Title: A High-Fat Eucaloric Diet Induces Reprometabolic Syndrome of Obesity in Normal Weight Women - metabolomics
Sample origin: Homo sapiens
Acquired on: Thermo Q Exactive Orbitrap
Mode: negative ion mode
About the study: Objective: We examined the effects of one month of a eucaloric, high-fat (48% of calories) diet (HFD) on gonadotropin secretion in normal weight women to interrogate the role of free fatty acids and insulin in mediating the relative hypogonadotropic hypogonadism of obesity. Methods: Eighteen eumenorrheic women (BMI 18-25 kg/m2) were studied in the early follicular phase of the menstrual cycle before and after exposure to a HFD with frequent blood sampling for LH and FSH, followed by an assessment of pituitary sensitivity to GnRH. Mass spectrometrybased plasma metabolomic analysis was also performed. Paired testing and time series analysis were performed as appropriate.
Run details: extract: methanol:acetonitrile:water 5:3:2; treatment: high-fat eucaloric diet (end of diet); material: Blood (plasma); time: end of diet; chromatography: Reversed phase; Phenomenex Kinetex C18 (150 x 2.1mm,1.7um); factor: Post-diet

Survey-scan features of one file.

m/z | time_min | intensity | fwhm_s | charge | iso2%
83.021 | 3.48 | 7.4e4 | 2 | - | -
162.049 | 3.49 | 8.0e4 | 4 | - | -
296.127 | 3.50 | 1.1e5 | 18 | - | -
211.081 | 3.50 | 8.4e4 | 4 | - | -
137.046 | 3.50 | 4.0e5 | 45 | - | -
235.074 | 3.50 | 1.7e5 | 22 | - | -
139.025 | 3.50 | 1.4e5 | 7 | - | -
105.032 | 3.50 | 1.2e5 | 2 | - | -
152.009 | 3.50 | 1.1e5 | 2 | - | -
189.052 | 3.50 | 1.0e5 | 3 | - | -
162.054 | 3.50 | 9.4e4 | 5 | - | -
197.046 | 3.50 | 8.8e4 | 4 | - | -
181.036 | 3.50 | 8.2e4 | 6 | - | -
280.095 | 3.50 | 7.9e4 | 2 | - | -
189.097 | 3.50 | 6.3e4 | 3 | - | -
739.512 | 3.51 | 7.6e4 | 4 | - | -
197.065 | 3.51 | 7.3e4 | 4 | - | -
259.095 | 3.51 | 7.6e4 | 3 | - | -
238.110 | 3.52 | 7.8e4 | 5 | - | -
199.098 | 3.52 | 9.3e4 | 6 | - | -
167.020 | 3.53 | 2.2e5 | 3 | - | -
212.069 | 3.53 | 1.9e5 | 34 | - | -
224.069 | 3.53 | 1.6e5 | 25 | - | -
229.048 | 3.53 | 1.0e5 | 6 | - | -
160.087 | 3.53 | 8.3e4 | 11 | - | -
153.029 | 3.53 | 8.1e4 | 8 | - | -
200.077 | 3.53 | 8.0e4 | 6 | - | -
885.550 | 3.53 | 7.2e4 | 3 | - | -
289.096 | 3.53 | 6.6e4 | 3 | - | -
185.070 | 3.54 | 1.1e5 | 24 | - | -
163.098 | 3.54 | 9.7e4 | 8 | - | -
294.111 | 3.54 | 9.4e4 | 7 | - | -
215.093 | 3.54 | 8.4e4 | 5 | - | -
213.097 | 3.54 | 8.1e4 | 8 | - | -
346.154 | 3.54 | 7.8e4 | 6 | - | -
266.080 | 3.54 | 6.8e4 | 2 | - | -
174.030 | 3.54 | 8.1e4 | 3 | - | -
101.034 | 3.54 | 7.2e4 | 2 | - | -
180.033 | 3.55 | 1.3e5 | 7 | - | -
722.514 | 3.55 | 1.1e5 | 6 | - | -
96.044 | 3.55 | 6.0e4 | 3 | - | -
107.995 | 3.56 | 7.5e4 | 2 | - | -
192.088 | 3.56 | 6.7e4 | 3 | - | -
206.076 | 3.57 | 6.4e4 | 2 | - | -
285.083 | 3.58 | 8.7e4 | 7 | - | -
294.123 | 3.58 | 8.7e4 | 4 | - | -
106.050 | 3.58 | 1.3e5 | 13 | - | -
789.528 | 3.58 | 9.7e4 | 9 | - | -
74.023 | 3.58 | 9.3e4 | 7 | - | -
71.012 | 3.58 | 8.1e4 | 3 | - | -
246.100 | 3.59 | 1.1e5 | 9 | - | -
87.007 | 3.59 | 9.9e4 | 6 | - | -
211.081 | 3.59 | 9.1e4 | 5 | - | -
174.933 | 3.59 | 8.7e4 | 5 | - | -
593.373 | 3.59 | 8.7e4 | 8 | - | -
238.093 | 3.60 | 9.5e4 | 15 | - | -
716.524 | 3.60 | 8.2e4 | 5 | - | -
259.095 | 3.60 | 7.0e4 | 3 | - | -
107.011 | 3.61 | 4.2e5 | 5 | - | -
142.015 | 3.61 | 4.2e5 | 1 | - | -
106.003 | 3.61 | 4.2e5 | 8 | - | -
197.057 | 3.61 | 3.9e5 | 33 | - | -
121.014 | 3.61 | 3.9e5 | 7 | - | -
96.008 | 3.61 | 3.8e5 | 16 | - | -
190.036 | 3.61 | 3.8e5 | 6 | - | -
133.998 | 3.61 | 3.7e5 | 7 | - | -
144.043 | 3.61 | 3.7e5 | 9 | - | -
121.998 | 3.61 | 3.6e5 | 7 | - | -
198.042 | 3.61 | 3.6e5 | 7 | - | -
79.029 | 3.61 | 3.5e5 | 42 | - | -
171.030 | 3.61 | 3.4e5 | 8 | - | -
144.030 | 3.61 | 3.4e5 | 6 | - | -
148.014 | 3.61 | 3.3e5 | 8 | - | -
160.025 | 3.61 | 3.3e5 | 7 | - | -
130.027 | 3.61 | 3.3e5 | 6 | - | -
209.058 | 3.61 | 3.2e5 | 11 | - | -
213.053 | 3.61 | 3.1e5 | 8 | - | -
227.068 | 3.61 | 3.0e5 | 11 | - | -
135.019 | 3.61 | 3.0e5 | 34 | - | -
185.046 | 3.61 | 3.0e5 | 20 | - | -
157.015 | 3.61 | 3.0e5 | 3 | - | -
202.036 | 3.61 | 2.9e5 | 6 | - | -
121.003 | 3.61 | 2.9e5 | 9 | - | -
162.030 | 3.61 | 2.8e5 | 9 | - | -
204.052 | 3.61 | 2.7e5 | 6 | - | -
215.068 | 3.61 | 2.6e5 | 26 | - | -
132.030 | 3.61 | 2.5e5 | 19 | - | -
212.057 | 3.61 | 2.5e5 | 9 | - | -
161.010 | 3.61 | 2.4e5 | 7 | - | -
189.041 | 3.61 | 2.4e5 | 20 | - | -
171.041 | 3.61 | 2.2e5 | 7 | - | -
225.053 | 3.61 | 2.1e5 | 8 | - | -
93.019 | 3.61 | 2.1e5 | 10 | - | -
146.022 | 3.61 | 2.1e5 | 4 | - | -
77.013 | 3.61 | 2.0e5 | 19 | - | -
79.016 | 3.61 | 2.0e5 | 7 | - | -
82.016 | 3.61 | 1.9e5 | 8 | - | -
128.010 | 3.61 | 1.9e5 | 5 | - | -
158.010 | 3.61 | 1.9e5 | 8 | - | -
183.030 | 3.61 | 1.8e5 | 5 | - | -
176.021 | 3.61 | 1.6e5 | 7 | - | -
201.052 | 3.61 | 1.6e5 | 10 | - | -
203.057 | 3.61 | 1.6e5 | 10 | - | -
129.019 | 3.61 | 1.6e5 | 9 | - | -
210.042 | 3.61 | 1.6e5 | 5 | - | -
239.069 | 3.61 | 1.6e5 | 30 | - | -
124.998 | 3.61 | 1.5e5 | 13 | - | -
187.025 | 3.61 | 1.4e5 | 7 | - | -
160.038 | 3.61 | 1.3e5 | 8 | - | -
105.032 | 3.61 | 1.3e5 | 7 | - | -
109.014 | 3.61 | 1.2e5 | 14 | - | -
129.032 | 3.61 | 1.2e5 | 6 | - | -
215.057 | 3.61 | 9.9e4 | 3 | - | -
159.999 | 3.61 | 1.7e5 | 6 | - | -
109.022 | 3.61 | 9.7e4 | 11 | - | -
137.009 | 3.62 | 1.0e5 | 5 | - | -
206.068 | 3.62 | 8.5e4 | 6 | - | -
116.923 | 3.62 | 4.1e5 | 12 | - | -
177.041 | 3.62 | 3.1e5 | 20 | - | -
216.052 | 3.62 | 1.5e5 | 10 | - | -
98.011 | 3.62 | 1.5e5 | 8 | - | -
207.042 | 3.62 | 1.4e5 | 5 | - | -
236.069 | 3.62 | 1.4e5 | 20 | - | -
185.065 | 3.62 | 1.3e5 | 51 | - | -
180.041 | 3.62 | 1.3e5 | 7 | - | -
125.017 | 3.62 | 1.1e5 | 6 | - | -
189.052 | 3.62 | 9.2e4 | 4 | - | -
154.040 | 3.63 | 1.4e5 | 47 | - | -
185.057 | 3.63 | 3.2e5 | 36 | - | -
106.027 | 3.63 | 1.7e5 | 8 | - | -
181.036 | 3.63 | 1.2e5 | 6 | - | -
66.016 | 3.63 | 1.0e5 | 18 | - | -
107.046 | 3.63 | 8.9e4 | 5 | - | -
162.086 | 3.63 | 7.6e4 | 8 | - | -
193.036 | 3.63 | 7.6e4 | 5 | - | -
165.041 | 3.64 | 3.5e5 | 19 | - | -
98.035 | 3.64 | 3.5e5 | 39 | - | -
96.019 | 3.64 | 1.9e5 | 7 | - | -
126.030 | 3.64 | 1.8e5 | 9 | - | -
140.009 | 3.64 | 1.8e5 | 7 | - | -
123.038 | 3.64 | 1.8e5 | 12 | - | -
105.019 | 3.64 | 1.6e5 | 6 | - | -
75.007 | 3.64 | 1.6e5 | 8 | - | -
112.998 | 3.64 | 1.5e5 | 11 | - | -
187.037 | 3.64 | 1.4e5 | 8 | - | -
99.990 | 3.64 | 1.3e5 | 7 | - | -
112.014 | 3.64 | 1.1e5 | 17 | - | -
125.009 | 3.64 | 9.4e4 | 5 | - | -
162.041 | 3.65 | 3.2e5 | 8 | - | -
254.080 | 3.65 | 1.3e5 | 12 | - | -
140.939 | 3.65 | 1.2e5 | 15 | - | -
142.943 | 3.65 | 7.9e4 | 3 | - | -
84.008 | 3.66 | 3.0e5 | 47 | - | -
91.012 | 3.66 | 1.5e5 | 9 | - | -
141.029 | 3.66 | 1.4e5 | 34 | - | -
114.948 | 3.66 | 9.1e4 | 5 | - | -
109.998 | 3.67 | 1.5e5 | 8 | - | -
127.014 | 3.67 | 1.4e5 | 40 | - | -
139.025 | 3.67 | 1.4e5 | 7 | - | -
149.035 | 3.67 | 1.1e5 | 20 | - | -
151.025 | 3.67 | 4.0e5 | 6 | - | -
152.009 | 3.67 | 1.2e5 | 5 | - | -
175.025 | 3.68 | 3.2e5 | 11 | - | -
214.084 | 3.68 | 2.7e5 | 24 | - | -
148.025 | 3.68 | 2.7e5 | 6 | - | -
149.009 | 3.68 | 2.5e5 | 7 | - | -
181.051 | 3.68 | 2.3e5 | 37 | - | -
320.138 | 3.68 | 1.7e5 | 9 | - | -
199.037 | 3.68 | 1.7e5 | 9 | - | -
166.025 | 3.68 | 1.4e5 | 13 | - | -
121.022 | 3.68 | 1.4e5 | 17 | - | -
206.031 | 3.68 | 1.3e5 | 5 | - | -
229.048 | 3.68 | 1.3e5 | 5 | - | -
211.037 | 3.68 | 1.3e5 | 6 | - | -
215.093 | 3.68 | 1.3e5 | 10 | - | -
203.104 | 3.68 | 1.0e5 | 12 | - | -
201.041 | 3.68 | 1.0e5 | 12 | - | -
162.049 | 3.68 | 9.8e4 | 4 | - | -
206.068 | 3.68 | 8.9e4 | 7 | - | -
159.041 | 3.68 | 8.6e4 | 3 | - | -
236.094 | 3.68 | 8.5e4 | 8 | - | -
280.095 | 3.68 | 8.5e4 | 8 | - | -
231.063 | 3.68 | 8.0e4 | 3 | - | -
266.080 | 3.68 | 7.7e4 | 3 | - | -
142.015 | 3.69 | 4.0e5 | 1 | - | -
168.031 | 3.69 | 3.4e5 | 3 | - | -
158.035 | 3.69 | 3.3e5 | 34 | - | -
114.008 | 3.69 | 3.2e5 | 5 | - | -
184.026 | 3.69 | 2.6e5 | 6 | - | -
167.035 | 3.69 | 2.4e5 | 7 | - | -
119.048 | 3.69 | 2.4e5 | 42 | - | -
183.042 | 3.69 | 2.2e5 | 10 | - | -
128.024 | 3.69 | 2.1e5 | 7 | - | -
135.038 | 3.69 | 2.0e5 | 5 | - | -
140.024 | 3.69 | 2.0e5 | 7 | - | -
180.031 | 3.69 | 1.7e5 | 3 | - | -
205.966 | 3.69 | 1.7e5 | 30 | - | -
160.014 | 3.69 | 1.5e5 | 12 | - | -
174.933 | 3.69 | 9.5e4 | 7 | - | -
156.038 | 3.69 | 9.1e4 | 3 | - | -
176.065 | 3.69 | 8.6e4 | 4 | - | -
318.122 | 3.69 | 1.1e5 | 11 | - | -
182.950 | 3.70 | 2.3e5 | 15 | - | -
159.942 | 3.70 | 1.1e5 | 11 | - | -
277.003 | 3.70 | 1.0e5 | 7 | - | -
294.111 | 3.70 | 8.4e4 | 4 | - | -
284.127 | 3.70 | 8.3e4 | 4 | - | -
262.988 | 3.70 | 8.3e4 | 12 | - | -
292.107 | 3.70 | 8.3e4 | 3 | - | -
343.026 | 3.70 | 7.5e4 | 3 | - | -
116.961 | 3.70 | 1.1e5 | 15 | - | -
195.042 | 3.71 | 2.6e5 | 2 | - | -
156.944 | 3.71 | 2.4e5 | 14 | - | -
129.032 | 3.71 | 1.6e5 | 5 | - | -
221.058 | 3.71 | 1.6e5 | 9 | - | -
197.046 | 3.71 | 1.1e5 | 9 | - | -
158.059 | 3.71 | 8.5e4 | 5 | - | -
133.027 | 3.71 | 8.1e4 | 3 | - | -
214.859 | 3.71 | 7.3e4 | 2 | - | -
199.098 | 3.71 | 1.1e5 | 8 | - | -
100.925 | 3.72 | 8.0e4 | 9 | - | -
96.044 | 3.72 | 7.3e4 | 4 | - | -
166.025 | 3.73 | 8.3e4 | 2 | - | -
190.109 | 3.73 | 7.3e4 | 3 | - | -
172.070 | 3.73 | 2.7e5 | 46 | - | -
106.010 | 3.73 | 1.5e5 | 13 | - | -
201.957 | 3.73 | 1.2e5 | 32 | - | -
213.078 | 3.73 | 1.1e5 | 6 | - | -
147.055 | 3.73 | 1.0e5 | 4 | - | -
271.095 | 3.73 | 8.4e4 | 2 | - | -
192.088 | 3.73 | 8.0e4 | 2 | - | -
346.993 | 3.74 | 2.4e5 | 4 | - | -
132.922 | 3.74 | 2.1e5 | 14 | - | -
176.065 | 3.74 | 7.7e4 | 2 | - | -
124.058 | 3.74 | 7.5e4 | 5 | - | -
149.035 | 3.74 | 6.4e4 | 5 | - | -
885.550 | 3.74 | 1.2e5 | 4 | - | -
84.021 | 3.74 | 8.9e4 | 7 | - | -
245.116 | 3.74 | 8.2e4 | 2 | - | -
190.061 | 3.75 | 1.1e5 | 9 | - | -
217.073 | 3.75 | 9.9e4 | 9 | - | -
207.088 | 3.75 | 8.5e4 | 2 | - | -
219.088 | 3.75 | 8.1e4 | 9 | - | -
160.087 | 3.75 | 7.8e4 | 3 | - | -
151.070 | 3.75 | 7.6e4 | 5 | - | -
246.099 | 3.75 | 7.1e4 | 2 | - | -
139.061 | 3.75 | 6.4e4 | 3 | - | -
113.071 | 3.75 | 6.4e4 | 2 | - | -
258.100 | 3.75 | 6.0e4 | 2 | - | -
231.088 | 3.75 | 4.8e4 | 2 | - | -
288.073 | 3.75 | 1.4e5 | 2 | - | -
148.087 | 3.75 | 5.5e4 | 1 | - | -
862.434 | 3.76 | 8.7e4 | 5 | - | -
85.172 | 3.76 | 7.7e4 | 2 | - | -
846.439 | 3.76 | 5.2e4 | 2 | - | -
866.465 | 3.76 | 9.4e4 | 5 | - | -
722.514 | 3.77 | 3.7e5 | 3 | 1 | -
716.525 | 3.77 | 3.2e5 | 4 | 1 | -
818.592 | 3.77 | 1.5e5 | 2 | 1 | -
579.358 | 3.77 | 1.4e5 | 2 | - | -
842.592 | 3.77 | 6.2e4 | 5 | - | -
86.062 | 3.77 | 5.9e4 | 2 | - | -
82.947 | 3.77 | 5.9e4 | 2 | - | -
886.554 | 3.77 | 5.7e4 | 2 | - | -
83.171 | 3.77 | 5.2e4 | 2 | - | -
84.836 | 3.77 | 4.2e4 | 1 | - | -
85.838 | 3.77 | 4.1e4 | 2 | - | -
85.284 | 3.77 | 3.9e4 | 1 | - | -
160.934 | 3.77 | 3.8e5 | 5 | 1 | -
256.846 | 3.77 | 3.3e5 | 3 | - | -
778.562 | 3.77 | 2.3e5 | 5 | - | -
351.203 | 3.77 | 1.8e5 | 3 | - | -
207.105 | 3.77 | 7.8e4 | 3 | - | -
830.497 | 3.77 | 7.1e4 | 3 | - | -
164.034 | 3.77 | 6.6e4 | 1 | - | -
257.847 | 3.77 | 6.3e4 | 7 | - | -
252.904 | 3.78 | 7.3e4 | 2 | - | -
129.975 | 3.78 | 7.3e4 | 2 | - | -
201.906 | 3.78 | 7.0e4 | 3 | - | -
185.915 | 3.78 | 5.6e4 | 2 | - | -
144.066 | 3.78 | 3.6e4 | 1 | - | -
285.083 | 3.79 | 3.4e5 | 13 | - | -
180.972 | 3.79 | 2.3e5 | 2 | - | -
173.056 | 3.79 | 2.1e5 | 1 | - | -
248.961 | 3.79 | 2.1e5 | 2 | - | -
470.152 | 3.79 | 9.6e4 | 1 | - | -
102.955 | 3.79 | 9.4e4 | 3 | - | -
98.938 | 3.79 | 7.8e4 | 8 | - | -
316.948 | 3.79 | 7.3e4 | 1 | - | -
142.928 | 3.79 | 6.2e4 | 12 | - | -
130.050 | 3.79 | 5.2e4 | 3 | - | -
826.561 | 3.79 | 5.1e4 | 3 | - | -
330.964 | 3.79 | 4.9e4 | 1 | - | -
804.576 | 3.79 | 3.1e5 | 4 | 1 | -
524.279 | 3.79 | 2.8e5 | 3 | 1 | -
564.331 | 3.79 | 2.8e5 | 3 | 1 | -
747.567 | 3.79 | 2.6e5 | 4 | - | -
101.932 | 3.79 | 2.4e5 | 4 | - | -
71.012 | 3.79 | 2.4e5 | 21 | - | -
342.000 | 3.79 | 2.2e5 | 1 | - | -
196.022 | 3.79 | 2.0e5 | 1 | - | -
387.115 | 3.79 | 1.9e5 | 1 | - | -
128.958 | 3.79 | 1.8e5 | 3 | - | -
145.923 | 3.79 | 1.6e5 | 4 | - | -
194.988 | 3.79 | 1.3e5 | 4 | - | -
461.965 | 3.79 | 1.2e5 | 1 | - | -
828.577 | 3.79 | 1.2e5 | 3 | 1 | -
636.351 | 3.79 | 1.0e5 | 3 | - | -
262.976 | 3.79 | 1.0e5 | 2 | - | -
779.565 | 3.79 | 9.5e4 | 4 | - | -
159.040 | 3.79 | 9.0e4 | 1 | - | -
203.082 | 3.79 | 8.0e4 | 3 | - | -
443.921 | 3.79 | 7.9e4 | 2 | - | -
341.109 | 3.79 | 7.2e4 | 2 | - | -
102.931 | 3.79 | 6.7e4 | 4 | - | -
137.023 | 3.79 | 6.5e4 | 6 | - | -
174.886 | 3.79 | 6.2e4 | 9 | - | -
117.054 | 3.79 | 5.5e4 | 3 | - | -
167.996 | 3.79 | 5.4e4 | 1 | - | -
806.499 | 3.79 | 4.9e4 | 4 | - | -
824.546 | 3.79 | 4.8e4 | 4 | - | -
167.020 | 3.79 | 4.3e4 | 2 | - | -
401.131 | 3.79 | 4.3e4 | 2 | - | -
202.046 | 3.79 | 4.3e4 | 1 | - | -
538.316 | 3.79 | 4.0e4 | 2 | - | -
517.245 | 3.80 | 2.4e5 | 2 | - | -
478.294 | 3.80 | 1.7e5 | 5 | - | -
810.530 | 3.80 | 1.4e5 | 5 | 1 | -
883.534 | 3.80 | 1.3e5 | 5 | 1 | -
476.279 | 3.80 | 1.1e5 | 3 | - | -
652.384 | 3.80 | 9.0e4 | 5 | - | -
857.676 | 3.80 | 7.6e4 | 5 | 1 | -
506.325 | 3.80 | 6.8e4 | 4 | - | -
241.144 | 3.80 | 6.4e4 | 6 | - | -
656.319 | 3.80 | 6.2e4 | 3 | - | -
298.070 | 3.80 | 6.1e4 | 1 | - | -
650.367 | 3.80 | 5.8e4 | 5 | - | -
131.070 | 3.80 | 5.7e4 | 15 | - | -
634.336 | 3.80 | 5.6e4 | 3 | - | -
722.427 | 3.80 | 3.8e4 | 3 | - | -
172.997 | 3.80 | 2.1e5 | 4 | - | -
155.990 | 3.80 | 1.5e5 | 2 | - | -
306.077 | 3.81 | 8.1e4 | 2 | - | -
808.513 | 3.81 | 7.1e4 | 4 | - | -
368.985 | 3.81 | 5.9e4 | 2 | - | -
115.002 | 3.81 | 5.7e4 | 6 | - | -
552.331 | 3.81 | 4.2e4 | 3 | - | -
175.079 | 3.81 | 3.2e4 | 2 | - | -
348.001 | 3.81 | 3.9e5 | 3 | - | -
580.363 | 3.81 | 2.9e5 | 3 | 1 | -
816.577 | 3.81 | 2.1e5 | 5 | 1 | -
348.998 | 3.81 | 2.1e5 | 3 | - | -
882.530 | 3.81 | 2.0e5 | 3 | - | -
761.582 | 3.81 | 1.8e5 | 4 | 1 | -
578.347 | 3.81 | 1.6e5 | 3 | - | -
156.990 | 3.81 | 1.3e5 | 5 | - | -
878.499 | 3.81 | 1.2e5 | 3 | 1 | -
165.018 | 3.81 | 1.1e5 | 8 | - | -
792.580 | 3.81 | 1.1e5 | 5 | - | -
142.974 | 3.81 | 1.1e5 | 6 | - | -
748.569 | 3.81 | 9.6e4 | 5 | - | -
832.513 | 3.81 | 9.5e4 | 4 | 1 | -
480.310 | 3.81 | 9.2e4 | 4 | - | -
666.400 | 3.81 | 9.1e4 | 5 | 1 | -
351.998 | 3.81 | 9.0e4 | 4 | - | -
880.513 | 3.81 | 8.5e4 | 4 | 1 | -
528.310 | 3.81 | 7.0e4 | 4 | - | -
854.498 | 3.81 | 7.0e4 | 5 | 1 | -
856.511 | 3.81 | 6.9e4 | 4 | 1 | -
784.514 | 3.81 | 6.3e4 | 4 | - | -
116.936 | 3.81 | 5.0e4 | 9 | - | -
479.298 | 3.81 | 4.5e4 | 3 | - | -
638.368 | 3.81 | 4.5e4 | 3 | - | -
660.262 | 3.81 | 4.0e4 | 3 | - | -
871.692 | 3.81 | 3.9e4 | 2 | - | -
92.727 | 3.81 | 3.8e4 | 1 | - | -
272.884 | 3.82 | 2.9e5 | 4 | - | -
215.009 | 3.82 | 1.2e5 | 15 | - | -
241.092 | 3.82 | 9.7e4 | 4 | - | -
273.883 | 3.82 | 6.3e4 | 3 | - | -
187.119 | 3.82 | 5.9e4 | 4 | - | -
176.894 | 3.82 | 5.2e4 | 4 | - | -
519.261 | 3.82 | 5.1e4 | 2 | - | -
138.970 | 3.82 | 5.0e4 | 3 | - | -
680.414 | 3.82 | 4.6e4 | 4 | - | -
209.004 | 3.82 | 4.4e4 | 3 | - | -
156.944 | 3.83 | 1.2e5 | 4 | - | -
114.948 | 3.83 | 5.3e4 | 2 | - | -
208.934 | 3.83 | 4.7e4 | 4 | - | -
205.966 | 3.83 | 4.4e4 | 13 | - | -
238.969 | 3.83 | 3.8e4 | 7 | - | -
119.034 | 3.83 | 3.8e5 | 12 | - | -
221.958 | 3.83 | 2.6e5 | 14 | - | -
192.911 | 3.83 | 2.1e5 | 5 | - | -
198.931 | 3.83 | 6.5e4 | 10 | - | -
114.055 | 3.83 | 6.1e4 | 3 | - | -
278.963 | 3.83 | 5.9e4 | 2 | - | -
116.936 | 3.83 | 5.8e4 | 12 | - | -
217.046 | 3.83 | 4.9e4 | 4 | - | -
242.080 | 3.83 | 4.5e4 | 5 | - | -
